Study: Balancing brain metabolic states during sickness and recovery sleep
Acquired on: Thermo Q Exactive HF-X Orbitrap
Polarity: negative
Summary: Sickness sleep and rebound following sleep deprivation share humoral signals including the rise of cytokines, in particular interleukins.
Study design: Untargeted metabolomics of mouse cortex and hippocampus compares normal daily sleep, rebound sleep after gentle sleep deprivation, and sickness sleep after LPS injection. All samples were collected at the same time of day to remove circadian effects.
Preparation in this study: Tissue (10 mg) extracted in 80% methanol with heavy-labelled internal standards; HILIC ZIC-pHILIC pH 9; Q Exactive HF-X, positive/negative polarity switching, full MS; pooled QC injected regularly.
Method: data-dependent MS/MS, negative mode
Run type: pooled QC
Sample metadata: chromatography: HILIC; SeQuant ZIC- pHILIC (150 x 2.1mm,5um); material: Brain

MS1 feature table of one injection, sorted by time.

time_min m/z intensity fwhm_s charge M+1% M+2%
8.56 249.0219 5.4e7 10 1 4 9
8.56 125.0104 2.1e7 11 - - -
8.57 79.9573 1.7e7 5 - - -
8.59 197.0219 1.1e7 3 1 5 -
8.60 381.1100 1.9e7 8 1 10 4
8.61 124.0072 7.1e8 3 1 0 5
8.61 171.0063 2.9e7 7 1 3 1
8.61 318.0957 2.2e7 8 1 10 2
8.61 256.0954 1.7e7 8 1 7 -
8.64 88.0403 1.7e7 2 - - -
8.64 128.0351 7.2e6 9 - - -
8.65 130.0620 2.1e7 2 - - -
8.67 116.9284 1.3e7 10 - - -
8.68 124.0072 3.0e8 4 - - -
8.71 88.0403 1.7e8 3 - - -
8.71 130.0620 1.6e8 4 - - -
8.71 128.0352 7.2e6 6 - - -
8.75 88.0402 2.6e8 2 1 0 1
8.75 131.0653 9.2e6 8 1 2 -
8.75 112.0515 8.0e6 3 - - -
8.76 261.1315 1.2e7 7 1 8 -
8.76 89.0436 1.1e7 8 1 14 -
8.77 346.0556 2.7e8 9 1 11 1
8.77 88.0403 2.6e8 6 1 0 1
8.77 130.0620 2.0e8 7 1 4 -
8.79 88.0403 2.6e8 3 1 0 1
8.80 88.0403 2.9e8 5 1 0 -
8.80 91.0220 7.7e6 19 - - -
8.81 110.9851 1.1e7 5 1 1 -
8.84 94.9805 1.6e7 6 - - -
8.85 110.9852 1.5e7 6 1 1 -
8.87 128.0352 8.2e6 7 - - -
8.88 145.0617 1.3e7 2 - - -
8.90 116.9284 1.2e7 18 - - -
8.91 145.0617 4.2e7 4 - - -
8.94 540.0539 2.1e7 9 1 17 3
8.94 662.1026 9.5e6 9 1 21 5
8.96 152.5345 3.4e7 5 2 13 -
8.96 272.0888 1.4e7 10 1 9 -
8.96 406.0016 8.3e6 9 1 9 5
8.98 306.0764 3.5e8 9 1 11 4
8.98 146.0457 6.7e7 2 - - -
9.00 128.0352 3.9e7 5 1 7 -
9.00 146.0648 1.8e7 4 1 13 -
9.01 145.0618 3.4e8 8 1 0 1
9.01 102.0560 2.8e7 3 - - -
9.01 127.0512 1.5e7 8 1 5 -
9.03 146.0457 4.2e8 3 - - -
9.05 146.0457 7.5e8 3 1 7 1
9.07 188.0563 2.0e7 8 1 8 1
9.11 146.0457 9.5e8 7 1 0 -
9.11 128.0352 8.3e7 9 1 6 1
9.11 102.0559 6.8e7 9 1 5 -
9.11 341.1087 2.0e7 9 1 13 3
9.11 245.9710 1.7e7 11 1 5 3
9.11 183.9706 8.2e6 9 - - -
9.12 488.1620 1.1e7 7 1 20 4
9.13 146.0482 1.2e7 8 1 9 70
9.16 80.9746 3.0e7 3 - - -
9.16 423.0909 1.0e7 6 1 13 3
9.18 128.0352 6.0e7 17 - - -
9.18 116.9284 1.1e7 10 - - -
9.18 78.9590 1.1e7 3 - - -
9.18 228.0278 7.2e6 4 1 6 -
9.19 174.0406 8.4e7 2 - - -
9.19 94.9805 1.6e7 10 - - -
9.19 162.9565 8.6e6 2 - - -
9.20 102.0559 2.8e7 6 - - -
9.23 130.0507 1.8e7 3 - - -
9.23 162.9565 1.0e7 3 - - -
9.24 174.0405 5.7e8 4 - - -
9.24 80.9746 7.7e7 4 - - -
9.24 78.9590 1.9e7 4 - - -
9.24 182.0585 9.9e6 8 1 6 -
9.24 214.0484 9.5e6 3 - - -
9.24 244.0589 9.3e6 9 - - -
9.25 132.0300 1.5e7 3 - - -
9.25 91.0220 7.9e6 46 - - -
9.27 80.9746 7.3e7 5 - - -
9.27 146.0459 1.7e7 4 - - -
9.28 180.8998 4.7e7 11 - - -
9.29 132.0301 8.3e7 3 - - -
9.29 174.0584 8.2e6 3 - - -
9.31 174.0441 1.4e7 8 1 22 4
9.31 174.0353 1.0e7 11 - - -
9.32 214.0485 5.5e7 9 1 5 1
9.32 178.0539 1.9e7 8 - - -
9.32 115.0035 7.7e6 5 1 5 -
9.33 174.0405 1.8e9 9 1 0 1
9.33 175.0438 1.2e8 10 1 15 1
9.33 130.0508 7.3e7 9 1 5 1
9.33 88.0403 2.9e7 10 1 4 -
9.33 114.0195 1.0e7 6 - - -
9.33 112.0403 7.5e6 5 - - -
9.36 104.0352 9.1e6 5 1 5 -
9.36 156.0301 8.4e6 8 1 7 -
9.37 132.0301 1.6e8 8 - - -
9.39 178.0540 1.5e7 4 - - -
9.41 273.9660 2.3e7 12 1 5 4
9.42 176.0450 1.1e7 5 - - -
9.44 116.9284 1.2e7 6 - - -
9.45 94.9805 1.7e7 18 - - -
9.49 94.9805 1.6e7 7 - - -
9.49 180.8998 9.3e6 14 - - -
9.51 171.0063 4.5e7 8 1 4 1
9.51 116.9284 2.0e7 4 - - -
9.51 270.9316 1.5e7 8 1 2 3
9.53 128.0353 2.3e7 4 - - -
9.53 117.0192 1.4e7 3 1 11 -
9.58 323.0284 3.0e7 9 1 10 2
9.59 117.0192 4.5e7 3 1 5 1
9.59 116.9284 2.2e7 6 - - -
9.63 117.0192 4.9e7 6 1 4 1
9.63 94.9805 1.5e7 7 - - -
9.65 147.0298 1.4e7 3 1 13 -
9.66 116.9285 2.4e7 4 - - -
9.66 558.0644 1.4e7 8 1 15 4
9.66 268.9159 9.8e6 4 1 3 3
9.68 239.1149 1.3e7 8 1 11 1
9.69 116.9285 2.2e7 9 - - -
9.72 147.0298 4.8e7 8 1 0 1
9.74 606.0747 1.5e7 10 1 18 4
9.75 116.9285 2.0e7 3 - - -
9.77 210.0284 7.3e6 7 1 4 1
9.78 116.9284 2.1e7 3 - - -
9.82 116.9284 2.1e7 7 - - -
9.84 426.0221 4.8e7 9 1 11 2
9.85 128.0352 1.8e7 9 - - -
9.87 347.0396 2.0e7 8 1 10 1
9.88 94.9805 1.2e7 10 - - -
9.90 96.9695 1.2e7 3 - - -
9.91 78.9590 2.1e7 4 - - -
9.93 140.0117 8.1e7 8 1 2 1
9.93 196.8947 1.8e7 3 - - -
9.95 96.9694 1.5e8 5 - - -
9.95 116.9284 9.8e6 5 - - -
9.95 237.9886 9.6e6 8 1 2 2
9.97 96.9695 2.2e8 3 - - -
9.97 78.9590 7.4e7 4 - - -
9.99 96.9694 3.0e8 2 - - -
10.01 96.9695 3.5e8 3 1 0 1
10.01 78.9590 8.1e7 6 - - -
10.03 96.9695 3.5e8 7 1 0 1
10.03 194.9463 1.5e8 10 1 0 2
10.03 78.9590 8.3e7 6 - - -
10.03 292.9233 2.8e7 10 1 0 -
10.05 176.9358 5.8e7 9 1 0 2
10.05 94.9805 9.7e6 6 - - -
10.06 179.0559 1.2e8 7 1 7 1
10.06 196.8946 5.1e7 9 - - -
10.06 414.8458 1.1e7 10 1 5 3
10.07 133.0141 2.1e7 2 - - -
10.09 174.9565 1.2e7 11 - - -
10.12 196.8947 5.3e7 6 1 0 3
10.13 78.9590 3.4e7 5 - - -
10.13 115.0036 1.2e7 3 - - -
10.14 133.0142 2.4e8 4 1 0 -
10.14 96.9696 9.5e7 3 - - -
10.14 134.0175 1.1e7 3 1 3 -
10.16 116.9284 9.7e6 8 - - -
10.17 96.9695 8.3e7 6 - - -
10.17 94.9805 9.9e6 14 - - -
10.17 259.0223 9.1e6 8 1 6 2
10.19 133.0141 3.8e8 4 1 0 1
10.20 115.0036 2.1e7 8 1 5 1
10.20 134.0174 1.9e7 7 1 2 1
10.20 128.0353 1.6e7 13 - - -
10.22 116.9284 1.1e7 4 - - -
10.25 133.0141 3.8e8 6 - - -
10.25 445.0530 1.1e7 8 1 11 2
10.28 96.9695 3.2e7 4 - - -
10.28 116.9284 1.5e7 5 - - -
10.31 133.0141 7.0e7 5 - - -
10.31 96.9695 3.0e7 5 - - -
10.31 128.0352 1.4e7 4 - - -
10.37 96.9695 2.3e7 3 - - -
10.38 94.9806 9.1e6 3 - - -
10.41 94.9805 9.9e6 12 - - -
10.44 116.9284 1.8e7 6 - - -
10.45 128.0352 1.3e7 6 - - -
10.45 565.0478 1.3e7 9 1 17 4
10.48 96.9695 1.6e7 10 - - -
10.49 116.9284 1.8e7 5 - - -
10.52 128.0352 1.2e7 10 - - -
10.52 94.9805 9.3e6 10 - - -
10.54 505.9882 1.0e7 8 1 10 3
10.57 362.0506 1.9e7 9 1 11 1
10.57 128.0352 1.2e7 3 - - -
10.64 116.9285 1.9e7 3 - - -
10.64 128.0352 1.2e7 16 - - -
10.65 96.9695 1.1e7 4 - - -
10.67 116.9284 1.9e7 7 - - -
10.67 128.0352 1.1e7 3 - - -
10.68 96.9695 1.1e7 9 - - -
10.71 259.0223 1.6e7 8 1 7 2
10.73 174.9565 1.6e7 19 - - -
10.73 94.9805 8.8e6 4 - - -
10.76 116.9285 1.5e7 5 - - -
10.77 303.0832 1.5e7 6 1 11 1
10.78 94.9805 9.3e6 26 - - -
